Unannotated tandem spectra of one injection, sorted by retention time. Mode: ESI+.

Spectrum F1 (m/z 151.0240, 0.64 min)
66.0196  258 | 67.0178  33 | 68.9815  999 | 69.9842  93 | 70.9783  97 | 82.0134  165 | 83.0152  38 | 86.9933  288 | 87.9923  35 | 96.9887  106 | 100.0219  62 | 105.0018  54 | 110.0086  416 | 110.0594  31 | 111.0079  71 | 112.0027  93 | 128.0171  313 | 130.0145  39

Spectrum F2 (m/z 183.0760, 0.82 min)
61.0277  60 | 69.0334  999 | 83.0492  322 | 85.0287  229 | 85.0661  61 | 87.0440  79 | 91.0532  102 | 111.0520  71 | 119.0524  65 | 131.0647  49

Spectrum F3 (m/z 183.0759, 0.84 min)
61.0293  87 | 69.0327  999 | 73.0279  93 | 81.0316  154 | 83.0514  235 | 84.0562  44 | 85.0292  434 | 86.0951  61 | 87.0435  131 | 91.0524  130 | 99.0465  109 | 105.0422  52 | 111.0415  74 | 119.0528  44 | 123.0412  66 | 129.0586  49 | 138.0577  45 | 147.0510  62

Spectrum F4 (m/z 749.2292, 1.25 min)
163.0550  44 | 177.0538  55 | 195.0639  999 | 196.0724  116 | 213.0762  537 | 214.0767  81 | 357.1255  35 | 375.1256  53

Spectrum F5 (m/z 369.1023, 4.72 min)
95.0870  37 | 109.1015  36 | 117.0367  28 | 121.0883  26 | 145.0275  310 | 146.0270  26 | 153.0899  30 | 163.1048  27 | 164.0936  25 | 167.0701  31 | 173.1090  24 | 177.0547  999 | 178.0565  159 | 187.1369  25 | 189.1359  24 | 231.1344  26 | 271.1902  27 | 317.2070  44

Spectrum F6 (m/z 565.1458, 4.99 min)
337.0717  164 | 379.0758  318 | 391.0794  188 | 397.0973  265 | 409.0952  715 | 427.1037  999 | 428.0969  190 | 445.1140  331 | 457.1100  427 | 469.1100  312 | 481.1167  361 | 493.1116  264 | 499.1222  365 | 511.1188  748 | 529.1324  548 | 547.1407  562 | 548.1484  270 | 565.1535  272

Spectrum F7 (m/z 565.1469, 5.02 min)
379.0846  306 | 397.0953  182 | 409.0908  589 | 410.0943  159 | 427.1041  999 | 428.1030  237 | 439.0928  156 | 445.1424  176 | 457.1045  323 | 469.1090  198 | 475.1288  174 | 481.1101  248 | 499.1238  333 | 511.1267  602 | 512.1207  181 | 529.1329  660 | 547.1368  333 | 547.2018  152

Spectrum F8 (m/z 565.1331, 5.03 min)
355.0753  155 | 379.0876  300 | 397.0950  118 | 409.0881  592 | 410.1043  192 | 427.1007  999 | 428.1023  225 | 445.1104  173 | 457.1143  225 | 481.1079  311 | 493.1099  242 | 499.1194  276 | 511.1211  499 | 512.1229  177 | 529.1328  531 | 530.1347  123 | 547.1429  237 | 548.1370  217

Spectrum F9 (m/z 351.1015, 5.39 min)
77.0488  57 | 95.0484  71 | 107.0863  78 | 109.0586  79 | 113.0493  48 | 117.0424  57 | 121.0663  47 | 123.1137  67 | 129.0669  70 | 145.0288  307 | 145.0979  49 | 149.0609  74 | 149.1030  63 | 161.0921  46 | 172.1232  48 | 175.1146  62 | 177.0538  999 | 178.0574  210

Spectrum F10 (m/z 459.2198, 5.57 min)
85.0500  64 | 93.0691  63 | 127.0382  51 | 147.0496  93 | 149.0951  999 | 150.0931  98 | 167.1052  137 | 177.0507  52 | 256.1031  69 | 293.1328  71 | 311.1493  201

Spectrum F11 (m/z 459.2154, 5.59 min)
93.0662  56 | 97.0306  58 | 113.0622  55 | 121.1034  77 | 127.0365  49 | 145.0712  48 | 147.0456  77 | 149.0957  999 | 150.0974  109 | 151.1277  45 | 167.1070  134 | 177.0539  62 | 290.1068  49 | 293.1323  108 | 293.1778  65 | 311.1526  185 | 313.1541  50

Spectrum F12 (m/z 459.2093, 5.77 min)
85.0283  41 | 93.0698  87 | 113.0522  40 | 121.1018  145 | 149.0950  999 | 150.0958  147 | 167.1055  185 | 168.1078  48 | 177.0517  69 | 274.1463  48 | 293.1369  131 | 293.1800  87 | 311.1453  169 | 372.2726  40

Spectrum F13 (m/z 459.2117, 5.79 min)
85.0283  51 | 93.0694  51 | 111.0399  78 | 121.1003  56 | 122.0989  50 | 127.0396  40 | 149.0957  999 | 150.0992  122 | 150.1346  33 | 163.0383  32 | 167.1083  165 | 168.1131  44 | 293.1372  125 | 293.1945  71 | 311.1473  297 | 312.1483  71 | 376.3465  33

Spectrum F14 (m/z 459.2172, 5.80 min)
81.0705  40 | 85.0271  35 | 93.0672  30 | 101.0573  56 | 131.0749  34 | 145.0388  38 | 149.0960  999 | 150.0989  121 | 167.1087  184 | 167.1535  38 | 177.0504  28 | 201.9861  26 | 251.1592  31 | 269.0930  46 | 293.1405  152 | 295.1617  36 | 311.1458  246 | 312.1434  59

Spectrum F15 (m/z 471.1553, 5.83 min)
71.0479  384 | 72.0518  15 | 75.0419  16 | 85.0272  407 | 86.0304  17 | 97.0278  23 | 110.0267  15 | 111.0408  17 | 127.0419  20 | 129.0555  180 | 147.0653  68 | 163.0388  999 | 164.0436  91 | 165.0481  28 | 181.0472  36 | 307.0662  15 | 325.0907  105 | 326.0958  33

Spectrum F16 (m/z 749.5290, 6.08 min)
194.0085  37 | 285.2292  42 | 301.2122  72 | 303.2277  145 | 303.2789  56 | 319.2167  72 | 321.2448  530 | 322.2434  183 | 337.2228  63 | 338.2452  67 | 339.2516  999 | 339.3732  40 | 340.2549  300 | 341.2610  49 | 356.2520  44 | 357.2615  856 | 358.2693  264 | 359.2673  36

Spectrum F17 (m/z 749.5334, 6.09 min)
285.2380  38 | 303.2277  192 | 304.2404  28 | 319.2336  83 | 320.2244  47 | 321.2421  703 | 322.2440  143 | 323.2570  38 | 337.2436  90 | 338.2278  30 | 338.2762  32 | 339.2545  847 | 340.2553  256 | 341.2580  40 | 355.2443  36 | 357.2628  999 | 358.2659  239 | 359.2734  55

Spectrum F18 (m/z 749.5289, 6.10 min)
301.2265  28 | 303.2292  101 | 304.2360  46 | 319.2232  41 | 320.2228  32 | 321.2426  539 | 321.3511  28 | 322.2454  152 | 337.2321  59 | 338.2328  53 | 339.2502  999 | 339.3551  39 | 340.2597  219 | 341.2535  46 | 357.2652  788 | 358.2641  326 | 359.2757  40 | 615.5189  26

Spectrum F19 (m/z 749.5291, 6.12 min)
285.2254  26 | 303.2323  214 | 304.2350  30 | 319.2205  39 | 320.2227  24 | 321.2434  328 | 322.2402  104 | 323.2572  37 | 338.2372  31 | 339.2522  999 | 340.2602  192 | 341.2914  26 | 351.2010  25 | 355.2828  35 | 356.2549  23 | 357.2634  789 | 358.2658  209 | 359.2743  39

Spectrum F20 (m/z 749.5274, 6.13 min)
295.2366  31 | 303.2313  195 | 304.2393  63 | 321.2394  711 | 321.3079  54 | 322.2493  83 | 337.1854  33 | 337.2312  53 | 337.3794  29 | 338.2382  78 | 339.2535  898 | 340.2492  235 | 341.2568  101 | 355.2422  37 | 357.2640  999 | 358.2674  250

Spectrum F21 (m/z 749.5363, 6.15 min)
303.2348  185 | 304.2271  27 | 319.2216  60 | 321.2399  548 | 322.2458  129 | 323.2321  25 | 337.2343  74 | 338.2206  35 | 339.2532  889 | 340.2567  271 | 341.2625  56 | 355.2438  28 | 357.2625  999 | 358.2714  320 | 359.2686  115 | 471.4253  27 | 564.3651  28

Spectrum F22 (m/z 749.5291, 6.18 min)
285.2315  26 | 286.2358  14 | 293.2372  16 | 303.2344  155 | 304.2400  26 | 321.2411  461 | 322.2464  100 | 323.2515  13 | 337.2328  59 | 338.2460  25 | 339.2531  959 | 340.2565  222 | 341.2545  34 | 355.2372  15 | 357.2644  999 | 358.2657  253 | 359.2624  36 | 375.2848  13

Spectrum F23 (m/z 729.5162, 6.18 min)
283.1906  60 | 284.2386  55 | 291.2105  55 | 301.2172  117 | 302.2152  69 | 303.2321  306 | 319.2211  211 | 319.2773  88 | 321.2399  482 | 321.3793  61 | 322.2447  86 | 337.2367  680 | 338.2472  182 | 339.2524  999 | 340.2598  228 | 355.2591  75 | 357.2625  555 | 358.2654  93

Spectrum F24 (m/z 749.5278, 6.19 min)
149.1291  14 | 301.2262  14 | 302.2479  13 | 303.2311  194 | 304.2331  31 | 319.2354  17 | 321.2414  536 | 322.2474  108 | 337.2377  25 | 338.2468  21 | 339.2524  999 | 340.2529  220 | 341.2541  25 | 355.2499  17 | 356.2506  18 | 357.2632  965 | 358.2659  201 | 359.2684  16

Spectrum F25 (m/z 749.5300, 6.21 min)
275.2680  19 | 285.2287  27 | 294.3029  12 | 303.2285  127 | 304.2313  23 | 319.2209  17 | 321.2429  448 | 322.2443  73 | 337.2403  44 | 338.2454  19 | 339.2520  999 | 339.3746  16 | 340.2565  187 | 341.2678  21 | 355.2434  31 | 357.2614  935 | 358.2701  206 | 359.2758  30

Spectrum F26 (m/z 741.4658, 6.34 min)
273.1811  61 | 299.2025  96 | 301.2292  67 | 307.2229  118 | 317.2078  456 | 319.2341  152 | 333.1949  75 | 335.2234  677 | 336.2292  277 | 337.2433  300 | 339.2549  140 | 351.2180  65 | 351.2455  70 | 353.2297  999 | 354.2339  217 | 355.2446  126 | 388.2694  186 | 616.9362  74

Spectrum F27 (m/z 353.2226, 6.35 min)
81.0697  296 | 93.0707  268 | 107.0862  336 | 109.1008  319 | 111.0822  281 | 119.0890  280 | 133.1001  260 | 135.1147  300 | 145.1001  353 | 147.1170  469 | 157.1013  278 | 173.1289  270 | 187.1460  303 | 253.1947  371 | 271.2049  490 | 289.2150  999 | 299.2012  406 | 317.2112  312

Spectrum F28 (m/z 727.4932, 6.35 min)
301.2109  46 | 303.2316  89 | 317.2137  124 | 318.2140  58 | 319.2206  96 | 321.2399  191 | 323.2298  53 | 325.1818  47 | 335.2221  231 | 336.2224  61 | 337.2378  239 | 338.2368  50 | 339.2513  999 | 340.2515  169 | 353.2310  322 | 354.2437  80 | 355.2440  61 | 357.2515  56

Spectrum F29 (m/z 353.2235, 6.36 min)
95.0859  370 | 107.0875  220 | 109.0997  344 | 119.0821  289 | 121.1003  257 | 133.0990  222 | 135.1152  225 | 147.1170  464 | 159.1156  293 | 161.1288  235 | 173.1283  215 | 211.1513  253 | 253.1935  356 | 271.2065  445 | 289.2160  999 | 290.2193  245 | 299.1964  347 | 317.2090  282

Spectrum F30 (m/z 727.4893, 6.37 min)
299.2037  32 | 303.2281  134 | 317.2099  72 | 318.2090  26 | 319.2231  86 | 321.2392  193 | 322.2533  27 | 335.2218  182 | 336.2282  46 | 337.2400  148 | 338.2360  34 | 339.2508  999 | 340.2573  154 | 341.2626  33 | 353.2321  238 | 354.2419  71 | 355.2397  77 | 374.2963  29

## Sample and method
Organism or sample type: Eremophila metallicorum
Instrument: micrOTOF-Q II
Study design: Leaf extracts of 291 species and subspecies of the plant tribe Myoporeae, mainly Eremophila, were profiled by untargeted LC-MS/MS to build a molecular network of chemical diversity. Samples are grouped by phylogenetic clade, leaf traits, pollination, distribution and traditional use. Pooled QC samples are included.
Setting: eremean
Material: leaf extract
Phylogenetic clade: h12
Data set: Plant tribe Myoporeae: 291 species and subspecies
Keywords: Eremophila, Scrophulariaceae, Myoporeae, diterpenoid, serrulatane, viscidane
Repository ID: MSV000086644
